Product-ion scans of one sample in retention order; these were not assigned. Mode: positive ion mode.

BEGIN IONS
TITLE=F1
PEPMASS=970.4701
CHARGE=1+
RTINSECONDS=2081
823.269 17
822.266 30
763.230 17
423.144 27
383.122 25
382.119 100
288.196 29
249.066 23
105.034 26
72.082 15
END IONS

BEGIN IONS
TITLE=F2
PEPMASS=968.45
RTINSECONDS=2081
412.224 12
383.122 10
382.119 100
331.165 13
286.180 11
249.066 40
246.149 26
134.060 10
105.034 40
72.082 17
END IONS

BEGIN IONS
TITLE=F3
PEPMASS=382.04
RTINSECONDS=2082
364.108 9
338.129 4
250.069 6
249.066 86
134.060 39
106.066 3
106.037 3
105.034 100
95.050 3
77.039 3
END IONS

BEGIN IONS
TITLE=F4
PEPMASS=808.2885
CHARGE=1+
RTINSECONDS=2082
383.122 12
382.118 100
364.108 3
338.129 2
250.069 2
249.066 21
134.060 4
105.034 24
END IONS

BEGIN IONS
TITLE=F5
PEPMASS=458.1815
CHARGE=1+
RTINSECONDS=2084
391.118 35
373.107 16
363.123 20
345.112 90
335.128 20
329.117 100
317.117 77
287.071 15
203.034 25
173.096 91
END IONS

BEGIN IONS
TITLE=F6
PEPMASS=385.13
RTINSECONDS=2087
367.127 46
366.124 69
323.118 22
278.093 20
251.073 38
250.070 67
249.066 100
134.060 20
106.037 38
105.034 58
END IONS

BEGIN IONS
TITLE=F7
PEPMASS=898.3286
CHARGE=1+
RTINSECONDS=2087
423.145 25
391.118 85
363.123 39
347.128 15
345.112 69
329.117 100
317.117 24
203.034 22
191.107 20
173.096 58
END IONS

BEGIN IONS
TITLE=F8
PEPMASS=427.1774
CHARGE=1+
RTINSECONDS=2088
383.122 16
382.118 100
364.107 9
338.128 6
320.126 2
250.070 7
249.066 74
134.060 22
106.037 4
105.034 81
END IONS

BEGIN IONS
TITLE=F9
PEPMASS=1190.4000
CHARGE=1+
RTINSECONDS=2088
384.124 2
383.122 30
382.118 100
364.108 2
338.128 2
250.070 3
249.066 16
134.060 3
105.034 16
95.050 1
END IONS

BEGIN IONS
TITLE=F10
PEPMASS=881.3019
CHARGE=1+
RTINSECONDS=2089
391.118 36
373.107 16
363.123 22
345.112 85
335.128 20
329.117 100
317.117 61
287.070 14
203.034 26
173.096 90
END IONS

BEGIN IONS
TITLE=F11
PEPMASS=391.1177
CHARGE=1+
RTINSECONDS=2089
346.116 4
345.112 34
335.128 8
318.121 14
317.117 100
289.123 6
203.034 6
149.024 99
121.029 8
71.086 7
END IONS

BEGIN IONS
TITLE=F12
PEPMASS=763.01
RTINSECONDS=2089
383.122 5
382.119 100
364.108 8
338.129 5
250.070 2
249.066 59
233.071 1
134.060 17
105.034 66
95.050 2
END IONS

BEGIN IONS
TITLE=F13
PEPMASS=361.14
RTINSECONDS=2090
330.120 13
329.117 100
311.107 4
302.130 4
301.122 6
287.106 3
287.070 14
283.112 2
273.128 3
259.075 5
END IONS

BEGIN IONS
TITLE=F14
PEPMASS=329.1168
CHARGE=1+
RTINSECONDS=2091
329.117 100
311.107 8
301.123 14
288.074 6
287.071 58
283.112 8
273.128 5
259.076 23
98.985 85
91.055 6
END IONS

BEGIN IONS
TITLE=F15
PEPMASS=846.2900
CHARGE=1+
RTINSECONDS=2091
382.119 1
226.070 6
225.066 100
182.081 12
151.058 1
150.055 31
END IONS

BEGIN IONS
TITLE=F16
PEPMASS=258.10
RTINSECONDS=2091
258.096 10
227.074 4
226.071 82
225.066 100
212.107 3
211.048 3
107.033 2
106.029 22
100.076 3
95.086 3
END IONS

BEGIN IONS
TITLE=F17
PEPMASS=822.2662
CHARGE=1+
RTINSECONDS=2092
383.122 10
382.119 100
364.108 7
338.128 5
250.070 3
249.066 55
134.060 15
105.034 62
95.050 1
77.039 2
END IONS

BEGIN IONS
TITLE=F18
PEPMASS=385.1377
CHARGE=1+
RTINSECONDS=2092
367.127 41
366.124 76
323.118 22
278.093 22
261.066 15
251.072 24
250.070 44
249.066 100
106.037 24
105.034 35
END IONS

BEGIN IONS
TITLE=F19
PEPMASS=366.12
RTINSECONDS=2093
366.124 57
324.121 1
323.118 11
250.070 7
249.066 100
91.055 2
END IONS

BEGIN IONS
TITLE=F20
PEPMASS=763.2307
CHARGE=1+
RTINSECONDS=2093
383.122 38
382.119 100
366.124 9
364.108 9
338.129 5
250.070 14
249.066 72
134.060 22
106.037 8
105.034 90
END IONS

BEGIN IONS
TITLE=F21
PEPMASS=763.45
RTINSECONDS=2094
383.122 21
382.119 100
364.108 8
338.129 6
250.070 8
249.066 66
134.060 18
106.037 5
105.034 74
95.050 2
END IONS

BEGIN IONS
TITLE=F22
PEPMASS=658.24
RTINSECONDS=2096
383.122 19
382.119 100
364.108 8
338.129 6
250.070 7
249.066 72
157.050 6
134.060 20
106.037 3
105.034 81
END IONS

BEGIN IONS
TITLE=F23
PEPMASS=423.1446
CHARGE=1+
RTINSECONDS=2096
382.119 28
345.112 22
329.117 36
318.121 12
317.117 84
287.071 12
249.066 23
203.034 21
173.096 100
105.034 29
END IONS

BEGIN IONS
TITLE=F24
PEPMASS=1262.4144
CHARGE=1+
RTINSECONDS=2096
383.123 11
382.117 100
364.108 5
338.128 4
250.070 2
249.066 34
233.071 1
134.060 8
105.034 30
95.050 2
END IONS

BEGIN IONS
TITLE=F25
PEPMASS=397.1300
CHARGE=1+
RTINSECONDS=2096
381.107 5
380.103 31
352.108 6
264.077 5
250.070 8
249.066 100
146.024 3
132.081 3
120.045 4
105.034 16
END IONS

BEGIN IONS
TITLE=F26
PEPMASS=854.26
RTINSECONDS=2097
383.122 14
382.119 100
364.107 6
338.128 7
250.069 3
249.066 50
191.107 2
134.060 12
106.037 3
105.034 57
END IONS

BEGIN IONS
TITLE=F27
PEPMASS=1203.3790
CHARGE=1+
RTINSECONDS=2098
383.122 12
382.117 100
364.108 5
338.128 4
250.070 3
249.066 33
134.060 7
106.037 1
105.034 32
95.050 2
END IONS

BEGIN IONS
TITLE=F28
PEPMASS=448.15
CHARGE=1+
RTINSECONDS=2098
448.151 75
418.104 7
417.128 14
416.125 100
389.114 3
323.066 3
225.066 3
224.082 4
152.071 12
149.024 5
END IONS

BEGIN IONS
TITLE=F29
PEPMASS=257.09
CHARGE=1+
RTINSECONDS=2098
257.092 33
226.070 11
225.066 100
163.075 3
106.029 19
105.034 1
END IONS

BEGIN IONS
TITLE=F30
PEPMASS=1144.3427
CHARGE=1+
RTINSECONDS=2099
383.122 10
382.118 100
364.108 5
338.128 4
250.069 2
249.066 38
233.071 1
134.060 8
105.034 35
95.050 2
END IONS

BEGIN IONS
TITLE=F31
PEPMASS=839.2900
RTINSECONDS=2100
391.118 7
383.122 13
382.119 100
363.122 15
347.128 9
329.117 9
249.066 32
191.107 17
173.096 12
105.034 34
END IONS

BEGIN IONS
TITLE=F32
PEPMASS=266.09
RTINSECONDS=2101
266.093 39
250.069 9
249.066 100
248.082 3
226.070 4
225.066 64
120.044 1
98.985 3
END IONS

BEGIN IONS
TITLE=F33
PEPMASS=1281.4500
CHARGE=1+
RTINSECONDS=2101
441.155 14
384.135 42
383.121 64
382.118 100
366.123 72
363.122 12
278.093 14
249.066 33
191.107 12
105.034 27
END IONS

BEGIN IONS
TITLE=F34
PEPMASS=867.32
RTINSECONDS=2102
728.758 2
383.122 12
382.119 100
365.138 2
364.106 2
249.066 21
226.071 9
225.066 8
134.060 3
105.034 18
END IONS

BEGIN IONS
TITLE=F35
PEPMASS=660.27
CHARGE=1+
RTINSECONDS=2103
383.122 18
382.119 100
364.108 8
338.129 7
250.070 8
249.066 71
149.024 7
134.060 22
106.037 6
105.034 88
END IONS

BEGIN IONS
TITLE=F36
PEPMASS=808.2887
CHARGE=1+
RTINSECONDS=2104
383.122 9
382.119 100
364.108 3
338.128 2
250.070 1
249.066 20
134.060 4
105.034 23
END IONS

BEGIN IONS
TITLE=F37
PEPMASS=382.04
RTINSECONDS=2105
364.108 9
338.128 5
250.070 5
249.066 90
233.071 2
134.060 38
106.066 2
106.037 3
105.034 100
77.039 2
END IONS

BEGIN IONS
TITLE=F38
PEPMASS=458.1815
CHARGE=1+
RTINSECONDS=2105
363.122 49
353.138 28
347.128 33
335.127 25
329.117 31
309.076 26
293.081 29
203.034 40
191.107 100
173.096 64
END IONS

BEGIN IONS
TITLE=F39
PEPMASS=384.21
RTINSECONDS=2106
367.127 21
366.123 100
324.121 6
323.118 25
278.093 25
261.066 17
250.070 19
249.066 99
106.037 4
105.034 10
END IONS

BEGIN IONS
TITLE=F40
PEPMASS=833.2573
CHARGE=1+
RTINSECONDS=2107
382.119 3
249.066 2
228.087 12
226.070 3
225.066 100
214.071 21
197.064 2
196.061 53
105.034 2
END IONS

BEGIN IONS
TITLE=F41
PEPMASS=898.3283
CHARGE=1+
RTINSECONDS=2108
441.155 48
391.118 37
363.122 99
353.138 32
347.127 51
329.117 38
293.081 34
203.034 38
191.107 100
173.096 63
END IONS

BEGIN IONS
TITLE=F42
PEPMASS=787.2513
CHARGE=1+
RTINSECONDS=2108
382.119 2
367.128 1
366.124 4
249.066 2
226.069 6
225.066 100
182.081 10
151.059 1
150.055 34
120.045 2
END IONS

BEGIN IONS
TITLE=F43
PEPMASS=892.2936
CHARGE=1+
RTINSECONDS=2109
382.118 1
228.087 13
226.069 5
225.066 100
214.071 17
197.064 1
196.061 52
END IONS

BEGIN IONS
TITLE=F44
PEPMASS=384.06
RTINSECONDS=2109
367.127 7
366.123 100
323.118 25
278.093 25
261.066 16
250.070 16
249.066 99
134.060 7
106.037 8
105.034 17
END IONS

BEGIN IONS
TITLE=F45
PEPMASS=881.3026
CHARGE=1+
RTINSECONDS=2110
363.123 54
347.128 32
345.112 34
335.127 35
329.117 49
309.076 30
293.081 30
203.034 60
191.107 100
173.096 85
END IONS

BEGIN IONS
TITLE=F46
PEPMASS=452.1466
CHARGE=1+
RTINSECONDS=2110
228.087 2
226.069 8
225.066 100
214.071 13
197.064 2
196.061 44
146.024 1
106.029 1
END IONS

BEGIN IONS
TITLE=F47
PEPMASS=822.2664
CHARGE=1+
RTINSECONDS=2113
383.122 11
382.119 100
364.108 7
338.129 5
250.069 4
249.066 58
134.060 14
106.037 2
105.034 65
95.050 2
END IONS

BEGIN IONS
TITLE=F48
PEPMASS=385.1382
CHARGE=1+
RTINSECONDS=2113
367.127 46
366.123 85
324.121 12
323.118 25
279.096 8
278.093 24
262.069 6
261.066 17
250.070 30
249.066 100
END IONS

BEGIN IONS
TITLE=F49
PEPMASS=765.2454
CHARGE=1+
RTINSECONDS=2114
384.135 17
383.122 14
382.119 19
367.127 9
366.123 100
323.118 13
278.093 25
250.070 7
249.066 37
105.034 20
END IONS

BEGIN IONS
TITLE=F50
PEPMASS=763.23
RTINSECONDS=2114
383.122 13
382.118 100
364.108 8
338.128 5
250.069 4
249.066 63
233.071 2
134.060 18
106.037 2
105.034 70
END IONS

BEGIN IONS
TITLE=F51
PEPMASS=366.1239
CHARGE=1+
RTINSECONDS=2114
366.124 53
324.121 1
323.118 10
250.069 9
249.066 100
91.055 1
END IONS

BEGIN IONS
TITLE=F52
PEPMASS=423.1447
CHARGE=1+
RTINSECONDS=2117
382.119 54
364.108 11
345.112 18
329.117 29
317.117 65
249.066 85
203.034 18
173.096 100
134.060 31
105.034 100
END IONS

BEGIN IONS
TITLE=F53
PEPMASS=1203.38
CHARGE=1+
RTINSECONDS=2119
383.122 12
382.117 100
366.124 1
364.108 5
338.129 4
250.070 2
249.066 33
134.060 7
105.034 32
95.050 3
END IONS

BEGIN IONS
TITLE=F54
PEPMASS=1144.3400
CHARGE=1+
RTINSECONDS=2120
383.123 12
382.118 100
364.108 5
338.129 4
250.070 2
249.066 36
134.060 8
105.034 34
95.050 3
END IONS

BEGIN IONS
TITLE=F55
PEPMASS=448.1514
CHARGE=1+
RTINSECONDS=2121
448.151 84
432.121 2
418.105 7
417.128 15
416.125 100
372.097 2
224.082 3
152.071 34
149.023 6
134.060 3
END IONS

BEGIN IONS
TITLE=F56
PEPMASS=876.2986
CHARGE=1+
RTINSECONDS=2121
382.118 1
226.070 6
225.066 100
212.092 14
181.069 3
180.066 98
END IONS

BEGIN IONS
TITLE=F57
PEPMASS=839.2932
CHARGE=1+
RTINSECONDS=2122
391.118 11
382.119 100
363.122 24
347.128 14
329.117 13
249.066 30
203.034 11
191.107 27
173.096 19
105.034 28
END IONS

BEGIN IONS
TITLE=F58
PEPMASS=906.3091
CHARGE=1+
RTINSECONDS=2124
382.118 1
242.102 11
226.070 2
225.066 38
211.080 4
210.076 100
END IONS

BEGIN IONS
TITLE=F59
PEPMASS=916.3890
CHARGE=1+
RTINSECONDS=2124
382.118 1
242.102 1
226.070 4
225.066 93
212.092 14
210.076 15
196.061 2
181.069 3
180.066 100
END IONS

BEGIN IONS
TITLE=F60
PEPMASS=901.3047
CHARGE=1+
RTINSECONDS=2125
242.102 9
226.070 5
225.066 84
212.092 10
211.080 5
210.076 100
181.069 3
180.066 67
END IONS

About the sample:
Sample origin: Aspergillus terreus
MS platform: Q Exactive
Study: FAC-MS A terreus
